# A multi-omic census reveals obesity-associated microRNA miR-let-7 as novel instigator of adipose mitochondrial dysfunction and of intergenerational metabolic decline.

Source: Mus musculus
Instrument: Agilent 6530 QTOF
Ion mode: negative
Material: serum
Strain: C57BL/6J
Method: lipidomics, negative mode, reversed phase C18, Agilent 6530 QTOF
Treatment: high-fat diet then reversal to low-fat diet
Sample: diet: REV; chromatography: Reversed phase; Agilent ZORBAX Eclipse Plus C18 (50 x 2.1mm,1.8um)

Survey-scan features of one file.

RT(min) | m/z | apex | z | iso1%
6.66 | 699.521 | 1.6e3 | - | -
6.66 | 890.684 | 1.4e3 | - | -
6.66 | 219.004 | 1.3e3 | - | -
6.66 | 363.248 | 1.2e3 | - | -
6.67 | 400.145 | 3.1e3 | - | -
6.67 | 1037.699 | 1.6e3 | - | -
6.67 | 719.528 | 1.2e3 | - | -
6.68 | 804.611 | 2.5e3 | 1 | 58
6.68 | 859.665 | 1.6e3 | - | -
6.68 | 930.657 | 1.6e3 | - | -
6.68 | 1200.707 | 1.5e3 | 1 | 43
6.68 | 221.002 | 1.3e3 | - | -
6.69 | 179.056 | 2.1e3 | - | -
6.69 | 956.689 | 1.4e3 | - | -
6.69 | 292.026 | 1.3e3 | - | -
6.69 | 430.156 | 1.3e3 | - | -
6.69 | 915.656 | 1.3e3 | - | -
6.69 | 466.308 | 1.2e3 | - | -
6.69 | 704.554 | 1.2e3 | - | -
6.69 | 931.675 | 1.1e3 | - | -
6.70 | 1029.678 | 2.6e3 | 1 | 66
6.70 | 277.183 | 2.2e3 | - | -
6.70 | 1281.702 | 1.1e3 | 1 | 77
6.71 | 797.653 | 3.0e3 | - | -
6.71 | 1118.701 | 2.3e3 | 1 | 50
6.71 | 1111.683 | 2.0e3 | 1 | 61
6.71 | 1193.686 | 1.7e3 | 1 | 60
6.71 | 1275.686 | 1.2e3 | 1 | 72
6.71 | 202.029 | 1.2e3 | - | -
6.71 | 788.561 | 1.1e3 | - | -
6.71 | 197.049 | 2.5e3 | - | -
6.71 | 1199.702 | 2.0e3 | - | -
6.71 | 836.635 | 1.4e3 | - | -
6.71 | 335.217 | 1.1e3 | - | -
6.72 | 285.180 | 2.4e3 | - | -
6.72 | 269.088 | 2.4e3 | - | -
6.72 | 626.566 | 1.8e3 | 1 | 60
6.72 | 253.030 | 1.7e3 | - | -
6.72 | 447.033 | 1.1e3 | - | -
6.72 | 320.997 | 1.1e3 | - | -
6.72 | 448.998 | 1.1e3 | - | -
6.73 | 650.570 | 2.7e3 | 1 | 43
6.73 | 936.673 | 2.3e3 | - | -
6.73 | 818.589 | 1.4e3 | - | -
6.74 | 914.676 | 1.6e3 | - | -
6.74 | 863.651 | 1.5e3 | - | -
6.74 | 870.643 | 1.3e3 | - | -
6.74 | 430.153 | 1.3e3 | - | -
6.74 | 284.264 | 1.2e3 | - | -
6.75 | 832.645 | 2.2e3 | - | -
6.75 | 886.692 | 2.2e3 | 1 | 72
6.75 | 884.677 | 1.9e3 | 1 | 61
6.75 | 401.137 | 1.6e3 | - | -
6.75 | 195.080 | 1.5e3 | - | -
6.75 | 300.010 | 1.4e3 | - | -
6.75 | 321.001 | 1.4e3 | - | -
6.75 | 912.660 | 1.3e3 | 1 | 63
6.75 | 155.029 | 1.1e3 | - | -
6.76 | 728.560 | 2.9e3 | 1 | 59
6.76 | 940.671 | 2.3e3 | - | -
6.76 | 937.677 | 1.9e3 | - | -
6.76 | 968.700 | 1.7e3 | 1 | 74
6.76 | 610.574 | 1.5e3 | 1 | 40
6.77 | 862.652 | 2.1e3 | - | -
6.77 | 670.597 | 2.0e3 | 1 | 52
6.77 | 155.001 | 1.9e3 | - | -
6.77 | 864.647 | 1.3e3 | 1 | 47
6.77 | 311.168 | 1.3e3 | - | -
6.77 | 280.977 | 1.3e3 | - | -
6.77 | 447.035 | 1.1e3 | - | -
6.78 | 150.998 | 1.6e3 | - | -
6.78 | 724.571 | 1.2e3 | - | -
6.79 | 225.008 | 1.6e3 | - | -
6.79 | 151.001 | 1.4e3 | - | -
6.80 | 666.602 | 2.2e3 | 1 | 46
6.80 | 340.124 | 1.8e3 | - | -
6.80 | 538.997 | 1.8e3 | - | -
6.80 | 818.595 | 1.2e3 | - | -
6.80 | 341.110 | 2.6e3 | - | -
6.80 | 790.572 | 1.4e3 | - | -
6.80 | 780.610 | 1.2e3 | - | -
6.80 | 454.117 | 1.2e3 | - | -
6.82 | 640.583 | 1.3e3 | 1 | 59
6.83 | 956.661 | 1.6e3 | - | -
6.83 | 477.391 | 1.4e3 | - | -
6.83 | 812.580 | 1.3e3 | 1 | 63
6.84 | 376.101 | 2.1e3 | - | -
6.84 | 638.571 | 1.6e3 | 1 | 59
6.84 | 397.225 | 1.3e3 | - | -
6.84 | 652.548 | 1.2e3 | 1 | 54
6.84 | 202.032 | 1.2e3 | - | -
6.85 | 499.169 | 2.2e3 | - | -
6.85 | 677.581 | 2.1e3 | - | -
6.85 | 353.204 | 1.9e3 | - | -
6.85 | 423.145 | 1.5e3 | - | -
6.85 | 297.082 | 1.1e3 | - | -
6.85 | 276.991 | 2.7e3 | - | -
6.85 | 695.536 | 2.6e3 | - | -
6.85 | 300.008 | 1.8e3 | - | -
6.87 | 421.155 | 2.3e3 | - | -
